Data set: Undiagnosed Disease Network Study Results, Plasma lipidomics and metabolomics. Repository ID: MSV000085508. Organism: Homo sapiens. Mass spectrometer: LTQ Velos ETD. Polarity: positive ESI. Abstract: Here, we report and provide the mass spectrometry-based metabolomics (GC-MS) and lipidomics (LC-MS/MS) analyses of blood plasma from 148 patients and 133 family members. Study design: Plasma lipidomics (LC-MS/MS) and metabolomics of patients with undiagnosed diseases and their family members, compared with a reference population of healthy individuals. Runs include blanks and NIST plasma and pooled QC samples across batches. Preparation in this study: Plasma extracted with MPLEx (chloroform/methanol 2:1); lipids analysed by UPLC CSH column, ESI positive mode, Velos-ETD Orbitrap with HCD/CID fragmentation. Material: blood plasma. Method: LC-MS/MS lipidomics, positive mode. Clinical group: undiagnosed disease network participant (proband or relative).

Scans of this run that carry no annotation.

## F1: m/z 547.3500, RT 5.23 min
447.271 [9];
459.300 [11];
473.296 [11];
474.863 [10];
479.749 [11];
480.499 [16];
481.358 [15];
486.826 [23];
487.444 [55];
488.435 [15];
489.319 [25];
503.445 [9];
511.499 [14];
512.414 [10];
528.728 [44];
529.474 [100];
530.448 [84];
538.682 [17]

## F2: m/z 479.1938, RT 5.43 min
369.146 [100];
378.434 [12];
423.193 [5];
447.152 [18];
461.288 [8];
470.022 [6]

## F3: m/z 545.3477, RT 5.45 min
345.252 [6];
392.771 [5];
411.173 [8];
433.426 [8];
444.480 [95];
445.345 [35];
446.935 [5];
454.330 [10];
459.107 [100];
459.954 [11];
485.490 [5];
487.334 [12];
513.380 [5];
526.344 [5];
527.352 [23];
528.098 [6];
535.937 [7];
539.270 [7]

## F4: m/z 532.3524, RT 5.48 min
319.108 [4];
375.171 [100];
431.233 [88];
487.296 [34];
532.354 [6]

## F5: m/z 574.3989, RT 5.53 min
221.019 [7];
352.055 [8];
366.902 [16];
378.463 [8];
396.030 [8];
433.473 [9];
480.981 [48];
481.729 [11];
502.771 [7];
511.749 [9];
512.381 [9];
520.424 [66];
524.769 [100];
539.306 [10];
555.143 [12];
556.417 [24];
557.306 [18];
559.261 [11]

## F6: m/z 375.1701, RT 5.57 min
263.046 [48];
319.109 [100];
375.171 [65]

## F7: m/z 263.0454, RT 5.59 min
104.988 [4];
109.025 [6];
121.160 [5];
123.086 [6];
132.096 [18];
135.146 [10];
137.142 [4];
149.080 [5];
163.087 [8];
177.086 [4];
179.089 [7];
203.113 [15];
205.058 [7];
219.189 [6];
221.220 [6];
227.266 [8];
245.198 [100];
246.210 [5]

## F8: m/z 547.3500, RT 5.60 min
327.185 [5];
341.246 [6];
403.193 [6];
431.276 [6];
447.457 [17];
459.358 [7];
485.373 [6];
487.239 [51];
488.248 [36];
489.253 [10];
503.120 [12];
511.457 [10];
512.349 [8];
528.538 [41];
529.298 [100];
530.352 [82];
538.080 [15];
538.979 [5]

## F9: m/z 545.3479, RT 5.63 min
184.230 [30];
197.148 [24];
439.333 [14];
445.163 [100];
451.508 [15];
470.235 [18];
471.400 [25];
478.824 [31];
487.291 [25];
490.982 [71];
495.742 [23];
509.719 [29];
513.528 [22];
515.385 [19];
527.505 [51];
528.401 [25];
530.529 [20];
536.510 [56]

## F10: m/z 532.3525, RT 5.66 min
319.108 [4];
375.171 [100];
431.233 [87];
487.296 [32];
532.353 [6]

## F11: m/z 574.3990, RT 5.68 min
199.136 [4];
221.125 [6];
243.300 [3];
352.084 [6];
381.339 [7];
395.948 [9];
422.778 [5];
433.513 [5];
455.495 [5];
466.706 [3];
502.766 [5];
520.562 [66];
524.732 [100];
548.384 [9];
556.533 [13];
557.395 [9];
559.411 [6];
566.081 [6]

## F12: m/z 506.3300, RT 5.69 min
444.209 [99];
489.298 [100]

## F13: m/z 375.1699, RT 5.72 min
263.046 [46];
319.109 [100];
375.171 [64]

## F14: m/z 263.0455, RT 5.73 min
113.034 [5];
123.120 [6];
125.133 [5];
132.134 [12];
137.116 [5];
151.063 [13];
155.077 [6];
163.188 [5];
165.122 [7];
187.135 [5];
189.085 [4];
193.091 [5];
203.170 [9];
217.180 [9];
227.185 [9];
235.197 [6];
245.132 [100];
245.973 [5]

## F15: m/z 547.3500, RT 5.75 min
417.351 [7];
441.167 [5];
449.363 [5];
459.392 [10];
474.730 [5];
475.449 [9];
487.292 [46];
488.337 [15];
489.269 [4];
493.515 [4];
503.280 [10];
511.454 [6];
528.518 [21];
529.435 [76];
530.424 [55];
538.194 [100];
538.979 [19];
547.353 [66]

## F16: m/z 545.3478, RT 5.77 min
185.094 [18];
199.165 [18];
365.692 [19];
397.406 [19];
429.970 [35];
444.429 [35];
458.007 [19];
469.333 [29];
473.533 [36];
478.664 [18];
485.327 [32];
487.270 [16];
518.222 [38];
526.591 [100];
527.529 [87];
528.431 [19];
529.251 [25];
536.368 [38]

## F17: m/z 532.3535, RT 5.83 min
403.238 [4];
431.254 [25];
487.311 [87];
515.383 [100]

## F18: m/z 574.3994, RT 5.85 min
366.665 [15];
466.511 [100];
467.208 [28];
468.182 [23];
481.149 [13];
487.346 [14];
497.248 [16];
507.352 [35];
512.368 [12];
520.328 [25];
524.582 [48];
538.392 [14];
539.317 [31];
555.883 [38];
556.542 [57];
557.327 [49];
564.962 [13];
566.349 [12]

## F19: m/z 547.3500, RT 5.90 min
133.075 [9];
229.799 [15];
243.267 [9];
306.302 [8];
364.432 [13];
384.090 [10];
431.376 [11];
432.322 [14];
459.438 [14];
475.363 [10];
487.301 [60];
488.418 [60];
528.584 [54];
529.452 [100];
530.426 [54];
532.308 [15];
538.221 [29];
541.147 [17]

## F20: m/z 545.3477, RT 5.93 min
184.136 [15];
233.087 [8];
283.186 [9];
297.370 [6];
369.332 [8];
371.277 [9];
405.279 [10];
415.371 [17];
445.218 [6];
457.476 [30];
468.478 [23];
475.755 [22];
499.366 [59];
501.519 [8];
510.099 [15];
513.278 [11];
526.641 [100];
527.435 [53]

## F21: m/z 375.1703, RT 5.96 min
263.046 [45];
319.108 [100];
375.171 [62]

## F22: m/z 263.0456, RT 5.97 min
119.154 [5];
123.033 [5];
127.141 [5];
132.137 [23];
149.079 [4];
152.922 [4];
165.117 [4];
167.130 [10];
173.077 [7];
177.169 [7];
179.068 [3];
183.025 [7];
203.091 [11];
221.237 [16];
245.146 [100]

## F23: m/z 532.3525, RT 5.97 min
319.109 [3];
375.171 [100];
431.233 [88];
487.296 [33];
532.354 [5]

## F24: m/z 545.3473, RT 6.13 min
184.132 [24];
381.689 [7];
427.137 [6];
445.141 [5];
458.524 [8];
466.701 [11];
472.027 [29];
472.767 [38];
478.365 [100];
479.125 [10];
484.519 [6];
485.315 [14];
487.390 [9];
491.959 [8];
526.576 [12];
527.377 [54];
528.450 [8];
533.019 [17]

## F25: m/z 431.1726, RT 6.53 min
159.004 [5];
215.062 [14];
223.009 [4];
241.138 [15];
243.047 [6];
271.157 [37];
279.056 [19];
319.028 [18];
335.128 [100];
353.161 [7];
375.074 [92];
413.224 [9]

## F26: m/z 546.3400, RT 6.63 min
104.107 [40];
105.110 [11];
184.073 [100];
185.076 [34];
186.077 [20];
528.334 [9];
546.344 [17]

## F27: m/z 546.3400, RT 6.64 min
183.978 [36];
184.965 [11];
185.984 [4];
526.510 [4];
527.333 [100];
528.312 [70];
529.318 [10]

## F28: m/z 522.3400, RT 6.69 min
183.996 [30];
184.994 [13];
186.005 [6];
502.342 [3];
503.355 [64];
504.346 [100]

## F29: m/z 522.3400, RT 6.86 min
184.000 [20];
184.997 [10];
186.001 [5];
457.404 [5];
458.403 [5];
461.234 [9];
467.405 [5];
468.396 [4];
485.420 [10];
486.420 [8];
502.359 [4];
503.393 [36];
504.345 [100]

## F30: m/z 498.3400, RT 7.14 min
104.106 [3];
184.073 [100];
185.076 [40];
186.077 [34]

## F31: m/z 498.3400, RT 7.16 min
183.996 [98];
184.987 [46];
185.964 [24];
478.382 [5];
479.325 [54];
480.309 [100]

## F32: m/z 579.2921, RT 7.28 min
147.080 [7];
355.221 [41];
409.079 [6];
421.345 [6];
463.448 [6];
465.154 [100];
491.241 [6];
518.432 [8];
519.368 [30];
520.622 [8];
521.271 [40];
523.232 [71];
533.512 [7];
542.595 [9];
543.523 [12];
560.479 [66];
561.416 [80];
562.420 [6]

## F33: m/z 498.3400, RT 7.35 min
104.107 [39];
105.110 [12];
184.073 [100];
185.076 [34];
186.077 [19];
479.331 [6];
480.334 [8];
498.344 [18]

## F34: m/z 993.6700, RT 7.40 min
104.107 [57];
105.110 [9];
184.073 [100];
185.077 [16];
186.077 [4];
478.329 [11];
479.332 [12];
480.335 [4];
496.340 [55];
497.343 [65];
498.345 [21]

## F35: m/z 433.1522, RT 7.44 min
215.095 [10];
223.008 [8];
244.965 [10];
271.203 [8];
279.102 [29];
321.024 [29];
326.685 [4];
335.156 [64];
377.075 [100]

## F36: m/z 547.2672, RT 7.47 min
104.107 [40];
105.110 [8];
184.073 [100];
185.077 [14];
528.343 [4];
529.346 [7]

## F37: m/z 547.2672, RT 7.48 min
184.008 [37];
184.784 [4];
487.359 [7];
491.161 [26];
528.397 [100];
529.431 [90];
530.404 [10]

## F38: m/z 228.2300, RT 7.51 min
102.095 [8];
116.093 [9];
135.031 [8];
151.131 [15];
154.131 [9];
168.148 [28];
169.083 [8];
170.116 [100];
171.101 [20];
175.181 [21];
177.922 [13];
182.166 [25];
184.074 [24];
186.185 [18];
192.222 [53];
193.207 [44];
210.142 [76];
211.191 [85]

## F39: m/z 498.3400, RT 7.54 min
104.107 [46];
105.110 [17];
184.073 [100];
185.077 [37];
186.077 [30];
480.333 [12];
498.343 [26]

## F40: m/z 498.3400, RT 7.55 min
104.036 [7];
184.004 [25];
185.001 [10];
186.106 [6];
478.367 [4];
479.374 [39];
480.338 [100]

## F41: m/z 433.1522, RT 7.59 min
159.122 [3];
215.095 [11];
223.148 [6];
244.997 [11];
271.209 [11];
279.129 [32];
321.089 [31];
326.736 [17];
335.213 [90];
377.138 [100];
415.452 [12];
424.915 [5]

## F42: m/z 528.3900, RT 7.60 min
184.027 [39];
510.400 [100];
511.404 [13]

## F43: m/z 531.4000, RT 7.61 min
104.107 [41];
105.110 [12];
184.073 [100];
185.076 [37];
186.077 [23];
512.391 [4];
513.393 [12];
531.401 [27]

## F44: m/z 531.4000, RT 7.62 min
184.058 [37];
185.046 [14];
186.063 [6];
511.521 [3];
512.469 [88];
513.467 [100]

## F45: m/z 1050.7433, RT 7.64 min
104.107 [58];
184.073 [100];
185.077 [4];
258.110 [3];
504.345 [10];
511.388 [9];
522.355 [54];
523.358 [12];
529.398 [55];
530.401 [11]

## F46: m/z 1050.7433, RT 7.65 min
504.413 [18];
511.450 [16];
522.420 [100];
528.641 [6];
529.455 [100];
536.411 [7];
543.472 [7];
625.498 [31];
632.541 [31]

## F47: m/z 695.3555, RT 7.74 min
249.196 [6];
544.439 [6];
565.461 [7];
581.829 [7];
591.438 [5];
637.531 [16];
638.395 [14];
642.152 [7];
649.714 [5];
651.707 [11];
652.586 [9];
656.387 [14];
657.017 [11];
659.428 [8];
663.034 [6];
677.824 [16];
678.571 [10];
686.732 [100]

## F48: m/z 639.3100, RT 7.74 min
338.027 [3];
393.086 [5];
394.089 [8];
395.091 [7];
526.183 [15];
527.185 [30];
582.245 [25];
583.248 [100];
639.311 [16]

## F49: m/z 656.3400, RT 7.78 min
91.913 [13];
93.912 [16];
100.978 [13];
138.942 [13];
147.116 [100];
148.140 [13];
161.849 [13];
189.163 [24];
275.255 [16];
413.014 [13];
435.451 [13];
469.092 [14];
473.321 [22];
571.219 [17];
581.644 [13];
597.309 [21];
600.263 [24];
639.306 [24]

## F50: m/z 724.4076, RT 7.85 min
367.385 [24];
406.390 [32];
440.451 [21];
544.548 [22];
548.554 [21];
581.501 [47];
636.652 [31];
637.473 [49];
638.480 [21];
650.559 [22];
660.426 [23];
663.425 [26];
675.630 [23];
689.504 [39];
692.464 [26];
705.721 [34];
706.560 [98];
707.579 [100]

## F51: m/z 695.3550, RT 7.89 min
308.322 [5];
377.398 [6];
401.430 [9];
409.341 [15];
423.691 [6];
437.529 [5];
457.285 [12];
485.338 [7];
555.363 [7];
565.535 [5];
628.936 [7];
634.084 [6];
637.337 [27];
656.843 [8];
665.421 [20];
677.562 [20];
678.508 [14];
686.971 [100]

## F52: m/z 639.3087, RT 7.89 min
338.026 [3];
393.085 [4];
394.089 [8];
395.090 [7];
526.183 [14];
527.185 [31];
582.244 [23];
583.247 [100];
639.310 [16]

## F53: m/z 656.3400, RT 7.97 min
269.311 [4];
415.334 [6];
544.026 [3];
571.367 [8];
597.439 [5];
599.304 [5];
600.300 [18];
638.600 [16];
639.480 [100]

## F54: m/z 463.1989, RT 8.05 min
243.022 [4];
256.984 [72];
291.183 [4];
297.141 [4];
319.301 [7];
333.249 [4];
349.144 [4];
353.195 [6];
375.216 [7];
403.245 [12];
405.268 [9];
407.167 [6];
417.418 [4];
427.406 [16];
431.281 [4];
444.354 [19];
445.320 [100];
446.158 [12]

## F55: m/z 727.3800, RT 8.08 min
369.183 [10];
557.205 [5];
613.268 [39];
614.272 [3];
669.330 [100];
670.335 [12];
727.383 [26]

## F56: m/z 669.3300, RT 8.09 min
181.026 [4];
283.109 [4];
313.120 [11];
369.182 [55];
557.206 [30];
613.268 [100];
614.276 [3];
669.330 [90]

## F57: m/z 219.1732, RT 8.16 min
95.122 [11];
107.123 [12];
109.107 [14];
121.043 [9];
123.038 [10];
135.062 [34];
137.053 [31];
149.058 [22];
159.020 [46];
161.130 [25];
163.052 [48];
173.158 [57];
175.227 [10];
177.047 [78];
178.017 [34];
191.098 [58];
201.047 [92];
203.226 [100]

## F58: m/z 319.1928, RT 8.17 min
97.065 [7];
99.051 [12];
137.083 [7];
151.095 [17];
157.107 [17];
165.053 [8];
189.213 [7];
231.265 [11];
259.094 [8];
261.283 [7];
263.200 [9];
273.160 [11];
277.269 [7];
283.240 [9];
291.214 [8];
300.301 [8];
301.213 [100];
302.161 [37]

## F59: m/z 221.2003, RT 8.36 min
111.010 [4];
113.031 [10];
119.037 [5];
121.144 [8];
123.023 [9];
132.938 [5];
135.055 [8];
147.142 [9];
148.189 [5];
151.084 [7];
161.146 [30];
161.971 [4];
163.131 [36];
165.124 [7];
175.063 [34];
177.221 [13];
193.053 [19];
203.098 [100]

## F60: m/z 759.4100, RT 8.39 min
133.086 [13];
164.920 [5];
177.111 [3];
184.073 [28];
241.062 [4];
245.093 [9];
283.263 [91];
284.266 [37];
371.198 [4];
401.208 [100];
645.297 [3];
661.440 [5];
701.356 [50]
